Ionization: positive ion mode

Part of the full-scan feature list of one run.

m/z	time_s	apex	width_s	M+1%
579.590	172	1.7e4	2	84
434.945	172	1.3e4	2	50
435.200	172	1.2e4	2	-
434.194	172	9.0e3	3	-
433.939	172	8.7e3	1	52
491.504	172	7.0e3	3	-
578.251	172	7.0e3	2	83
847.896	172	5.7e3	2	83
231.910	172	5.2e3	2	-
626.324	172	5.2e3	3	-
545.784	172	4.8e3	3	88
425.439	172	4.7e3	2	-
444.433	172	4.2e3	2	-
425.690	172	4.1e3	2	-
565.332	172	3.9e3	3	-
469.750	172	1.3e4	2	-
469.500	172	1.3e4	2	55
625.665	172	7.2e3	2	85
500.191	172	4.9e3	2	-
501.602	172	4.6e3	2	93
412.179	172	4.3e3	2	-
754.375	172	4.3e3	2	72
491.751	172	4.2e3	2	-
333.797	172	4.1e3	2	-
470.253	172	3.3e3	1	-
442.555	172	3.1e3	2	-
536.582	173	1.9e4	2	77
436.663	173	1.1e4	2	36
565.790	173	7.8e3	2	-
360.185	173	6.9e3	3	-
804.368	173	5.4e3	2	87
322.555	173	4.8e3	2	-
549.233	173	4.7e3	2	-
698.364	173	4.2e3	4	-
549.561	173	4.1e3	2	-
531.252	173	3.9e3	3	105
398.943	173	3.4e3	2	-
560.986	173	3.2e3	2	-
412.426	173	3.1e3	2	-
585.281	173	9.8e3	3	-
468.431	173	7.9e3	1	-
499.598	173	7.6e3	2	72
539.779	173	4.7e3	3	60
322.351	173	4.6e3	3	-
585.790	173	4.2e3	2	-
360.527	173	3.9e3	3	-
768.845	173	3.7e3	2	71
468.829	173	3.3e3	2	-
562.627	173	7.6e3	2	74
585.034	173	6.9e3	2	-
468.229	173	6.1e3	3	-
468.627	173	5.8e3	3	-
416.748	173	3.4e3	1	-
754.044	173	3.3e3	3	-
500.279	174	7.7e3	2	-
769.885	174	5.7e3	2	79
500.791	174	5.1e3	2	49
770.403	174	4.6e3	2	-
629.606	174	3.2e3	4	-
513.598	174	1.0e4	2	81
490.033	174	5.2e3	2	-
503.887	174	5.1e3	3	-
489.781	174	4.7e3	2	76
657.372	174	9.3e3	2	63
445.256	174	7.3e3	2	-
445.006	174	6.3e3	2	57
504.092	174	4.0e3	2	-
224.072	174	3.2e3	2	-
583.797	175	1.6e4	3	-
520.332	175	1.4e4	2	-
438.587	175	1.2e4	2	70
423.255	175	1.0e4	2	49
525.285	175	8.8e3	2	-
778.391	175	5.3e3	1	-
777.718	175	5.1e3	2	-
451.234	175	4.5e3	2	-
583.540	175	1.1e4	2	103
584.290	175	6.7e3	2	-
414.485	175	3.2e3	3	-
331.649	175	1.0e4	2	42
577.297	175	8.1e3	2	-
308.126	175	4.5e3	2	-
471.260	176	8.0e3	2	-
239.966	176	7.8e3	11	18
471.010	176	6.8e3	2	52
273.955	176	5.5e3	10	-
494.270	176	3.6e3	3	67
572.815	176	3.2e3	1	-
604.314	176	2.0e4	3	94
231.907	176	5.6e3	5	-
236.999	176	5.2e3	6	-
443.894	176	3.4e3	2	-
905.964	176	3.4e3	2	-
304.210	176	3.2e3	2	-
756.372	176	3.1e3	2	-
564.325	176	1.5e4	3	62
463.227	176	5.8e3	2	-
462.974	176	4.8e3	2	83
515.957	176	4.7e3	3	-
617.294	176	4.6e3	2	-
528.789	176	4.5e3	2	-
713.892	176	4.1e3	2	-
714.384	176	3.6e3	3	-
906.452	176	3.4e3	2	-
645.318	177	4.1e3	2	92
343.537	177	4.0e3	2	69
520.734	177	4.0e3	2	-
322.151	177	3.9e3	2	-
154.990	177	3.8e3	61	-
693.637	177	3.5e3	2	-
435.447	177	3.2e3	2	-
441.267	177	1.1e4	2	59
621.835	177	9.4e3	2	75
579.918	177	7.3e3	2	92
618.829	177	7.2e3	2	71
661.316	177	6.3e3	2	61
474.978	177	6.0e3	2	-
435.200	177	4.0e3	3	-
443.703	177	3.5e3	3	-
524.276	177	3.3e3	2	-
154.004	177	3.2e3	81	-
143.116	177	3.1e3	2	-
448.212	177	9.7e3	2	67
412.885	177	9.0e3	2	56
434.716	177	7.0e3	2	-
443.454	177	6.0e3	3	44
503.764	177	5.6e3	2	60
648.329	177	4.1e3	2	78
630.317	177	4.0e3	4	-
535.707	177	3.9e3	2	76
309.919	177	3.3e3	2	-
516.737	178	5.0e3	2	-
666.867	178	4.7e3	2	82
579.297	178	3.5e3	2	-
571.332	178	3.2e3	3	-
282.907	178	3.2e3	3	-
441.507	178	4.2e3	2	50
322.721	178	4.0e3	2	-
588.345	178	3.4e3	2	-
564.359	178	9.3e3	2	25
761.144	178	8.7e3	2	51
609.119	178	7.6e3	2	-
609.317	178	6.3e3	2	-
569.308	178	5.9e3	2	-
608.917	178	5.7e3	2	-
760.891	178	5.1e3	2	-
609.518	178	4.4e3	2	-
761.403	179	7.0e3	2	-
381.845	179	6.8e3	2	69
276.126	179	5.2e3	2	-
442.764	179	5.0e3	2	-
515.940	179	4.4e3	2	97
906.500	179	4.1e3	2	-
522.204	179	3.7e3	2	-
495.611	179	3.4e3	1	-
603.305	179	3.4e3	2	-
628.081	179	1.5e4	2	87
441.398	179	9.2e3	1	-
837.770	179	7.8e3	2	-
837.102	179	7.6e3	2	45
637.817	179	6.2e3	2	-
884.514	179	5.4e3	2	51
474.460	179	4.7e3	2	-
510.458	179	4.5e3	2	-
126.128	179	3.3e3	2	-
375.377	179	2.0e4	2	-
578.289	179	2.0e4	4	99
628.334	179	1.9e4	2	40
375.174	179	1.9e4	2	-
469.468	179	1.5e4	2	-
437.252	179	1.4e4	2	32
478.452	179	1.4e4	2	-
478.204	179	1.3e4	2	62
637.266	179	1.3e4	2	97
464.973	179	1.1e4	2	56
375.576	179	1.1e4	2	-
619.293	179	1.1e4	2	121
936.412	179	9.5e3	2	119
464.721	179	9.4e3	2	-
652.686	179	8.0e3	2	115
427.186	179	7.8e3	2	-
928.439	179	7.1e3	2	106
474.909	179	6.1e3	2	-
632.268	179	5.8e3	2	78
531.287	179	5.6e3	3	-
473.733	179	5.5e3	2	-
474.711	179	4.9e3	2	-
473.481	179	4.9e3	2	-
257.975	179	4.9e3	15	-
472.960	179	4.9e3	2	-
375.777	179	4.4e3	2	-
454.978	179	4.4e3	2	-
947.405	179	3.7e3	2	117
524.948	179	3.5e3	2	-
472.456	179	3.4e3	2	-
382.965	179	3.2e3	2	-
641.571	179	3.1e3	2	-
711.853	180	6.2e3	3	-
800.921	180	4.1e3	2	-
405.523	180	3.8e3	2	67
